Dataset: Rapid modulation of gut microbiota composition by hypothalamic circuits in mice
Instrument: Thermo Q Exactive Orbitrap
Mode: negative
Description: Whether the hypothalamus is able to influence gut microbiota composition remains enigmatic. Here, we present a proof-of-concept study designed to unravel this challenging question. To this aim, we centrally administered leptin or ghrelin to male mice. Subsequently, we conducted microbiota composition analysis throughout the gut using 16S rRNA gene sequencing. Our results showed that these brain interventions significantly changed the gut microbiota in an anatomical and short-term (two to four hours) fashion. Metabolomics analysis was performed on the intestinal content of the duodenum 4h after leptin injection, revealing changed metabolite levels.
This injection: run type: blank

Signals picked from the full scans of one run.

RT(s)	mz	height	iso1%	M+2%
1817	222.8962	3.1e4	-	-
1817	103.0410	2.9e4	-	-
1817	134.0485	2.9e4	-	-
1817	269.8449	2.9e4	-	-
1817	102.9330	2.6e4	-	-
1817	112.0055	2.6e4	-	-
1817	207.9885	2.5e4	-	-
1820	111.0213	3.6e4	-	-
1820	121.0420	2.6e4	-	-
1823	112.9829	1.1e5	-	-
1823	154.9326	4.4e4	-	-
1823	297.8227	2.7e4	-	-
1823	187.0623	2.6e4	-	-
1826	150.8877	4.7e4	-	-
1826	142.9250	3.4e4	-	-
1826	346.9784	2.0e4	-	-
1830	229.0038	2.1e5	-	-
1830	137.0002	5.4e4	-	-
1830	229.0130	5.3e4	-	-
1830	170.0551	3.8e4	-	-
1830	144.9686	2.7e4	-	-
1836	115.0161	3.8e4	-	-
1836	424.1774	2.9e4	-	-
1836	255.9219	2.7e4	-	-
1836	329.1526	2.2e4	-	-
1839	90.9810	1.6e5	-	-
1839	61.9752	3.0e4	-	-
1839	168.9904	2.9e4	-	-
1839	194.0830	2.6e4	-	-
1843	151.0273	3.2e4	-	-
1843	150.0320	2.6e4	-	-
1843	142.9973	2.6e4	-	-
1846	157.8638	3.6e4	-	-
1846	176.8441	3.5e4	-	-
1846	134.9771	3.2e4	-	-
1846	187.0986	3.1e4	-	-
1846	90.9909	2.6e4	-	-
1846	100.0049	2.5e4	-	-
1849	140.9873	1.3e5	-	-
1849	132.9554	4.0e4	-	-
